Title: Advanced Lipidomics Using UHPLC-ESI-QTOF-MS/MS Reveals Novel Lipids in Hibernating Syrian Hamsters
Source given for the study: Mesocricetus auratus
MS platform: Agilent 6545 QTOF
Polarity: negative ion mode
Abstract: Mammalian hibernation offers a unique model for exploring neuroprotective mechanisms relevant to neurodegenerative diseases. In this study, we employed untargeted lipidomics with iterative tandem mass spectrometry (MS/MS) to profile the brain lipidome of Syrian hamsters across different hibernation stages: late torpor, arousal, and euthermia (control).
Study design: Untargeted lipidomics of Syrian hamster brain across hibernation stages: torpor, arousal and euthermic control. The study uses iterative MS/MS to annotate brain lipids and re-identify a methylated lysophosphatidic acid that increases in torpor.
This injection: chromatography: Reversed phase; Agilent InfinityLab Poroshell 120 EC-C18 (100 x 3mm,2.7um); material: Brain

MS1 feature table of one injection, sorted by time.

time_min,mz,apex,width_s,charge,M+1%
5.04,594.5095,2.9e3,7,1,54
5.04,680.5254,2.9e3,7,1,40
5.04,1115.0185,2.7e3,6,2,111
5.04,904.6180,1.9e3,5,1,45
5.04,630.4858,1.9e3,8,1,44
5.04,664.5296,1.9e3,8,1,49
5.04,708.5027,1.1e3,8,1,49
5.04,614.4910,1.1e3,9,1,63
5.04,1156.0183,1.0e3,5,2,95
5.04,1126.0102,8.8e2,4,2,98
5.04,578.5145,7.9e2,7,-,-
5.04,692.5065,7.1e2,12,1,56
5.04,789.4978,6.6e2,10,-,-
5.04,1167.0095,5.8e2,5,2,116
5.04,1137.5056,5.6e2,4,-,-
5.04,663.5294,5.6e2,7,-,-
5.04,725.4746,5.5e2,6,-,-
5.04,176.9486,4.7e2,15,-,-
5.05,469.2956,1.6e3,68,-,-
5.05,411.3473,1.5e3,61,-,-
5.05,1128.0148,7.5e2,6,1,42
5.05,918.5961,6.4e2,15,1,53
5.05,830.5519,6.2e2,30,1,65
5.05,766.4748,6.0e2,12,-,-
5.05,620.4728,4.6e2,6,-,-
5.07,669.6024,1.0e3,5,-,-
5.07,752.4946,6.9e2,35,-,-
5.07,806.5506,5.4e2,10,-,-
5.07,576.4984,5.3e2,14,-,-
5.07,433.3313,5.2e2,8,-,-
5.09,405.3378,3.5e3,6,1,29
5.09,519.3472,1.5e3,41,-,-
5.09,641.5709,1.3e3,4,1,37
5.09,607.4202,9.7e2,6,-,-
5.09,431.3347,8.9e2,5,-,-
5.09,769.5016,7.5e2,8,-,-
5.09,123.9682,6.5e2,19,-,-
5.09,102.9646,6.4e2,47,-,-
5.09,419.3004,5.0e2,29,-,-
5.11,828.6191,8.2e2,8,1,47
5.11,426.3660,7.4e2,44,-,-
5.11,822.5448,6.6e2,10,1,45
5.11,80.9631,5.3e2,48,-,-
5.11,750.5211,4.3e2,30,-,-
5.12,758.5323,1.1e3,9,1,50
5.12,619.4688,1.1e3,9,-,-
5.12,393.3169,6.6e2,91,-,-
5.12,512.3528,6.2e2,45,-,-
5.12,753.5035,5.5e2,19,-,-
5.12,174.9529,4.9e2,27,-,-
5.14,663.5206,7.3e2,8,-,-
5.14,156.9424,5.5e2,50,-,-
5.14,516.3012,4.6e2,21,-,-
5.16,636.5205,3.5e3,6,1,40
5.16,639.4956,1.8e3,6,1,43
5.16,662.5149,1.0e3,6,-,-
5.16,612.4752,5.7e2,5,-,-
5.16,690.4950,5.1e2,10,-,-
5.17,932.5834,2.9e3,15,1,57
5.17,916.5886,2.5e3,9,1,56
5.17,1014.5857,1.3e3,17,1,68
5.17,998.5907,9.0e2,10,1,69
5.17,1080.5930,7.7e2,7,-,-
5.17,1096.5885,6.4e2,24,1,61
5.17,938.5695,5.3e2,5,-,-
5.17,145.0498,5.2e2,41,-,-
5.17,957.4662,4.7e2,6,-,-
5.19,461.3630,9.3e2,14,-,-
5.19,876.5896,7.1e2,17,1,61
5.19,875.4625,6.9e2,11,-,-
5.19,771.4818,6.2e2,5,1,60
5.19,520.3505,5.8e2,39,-,-
5.19,182.9698,5.6e2,25,-,-
5.19,101.0604,5.6e2,79,-,-
5.19,148.9821,4.5e2,16,-,-
5.21,902.6030,1.2e3,6,1,43
5.21,922.6281,5.3e2,9,-,-
5.21,830.5220,4.8e2,7,-,-
5.23,513.3347,2.6e3,5,1,45
5.23,142.0196,5.0e2,11,-,-
5.23,352.9983,4.8e2,21,-,-
5.24,519.2800,1.4e3,87,-,-
5.24,171.0659,1.2e3,6,-,-
5.24,517.2980,8.7e2,18,-,-
5.26,774.5272,1.0e3,16,1,51
5.26,748.5124,7.0e2,18,-,-
5.26,421.2971,6.5e2,10,-,-
5.26,731.5166,4.5e2,14,-,-
5.28,832.5699,3.6e3,11,-,-
5.28,425.3626,2.3e3,43,-,-
5.28,860.5986,1.2e3,11,1,41
5.28,996.5754,7.3e2,7,-,-
5.28,732.5172,6.8e2,11,1,75
5.28,1064.0293,4.7e2,4,2,115
5.28,771.5079,4.3e2,16,-,-
5.30,915.5764,4.4e2,12,-,-
5.32,518.2971,4.3e2,15,-,-
5.33,833.5731,1.9e3,11,-,-
5.33,485.3626,6.0e2,5,-,-
5.33,917.5380,5.9e2,5,-,-
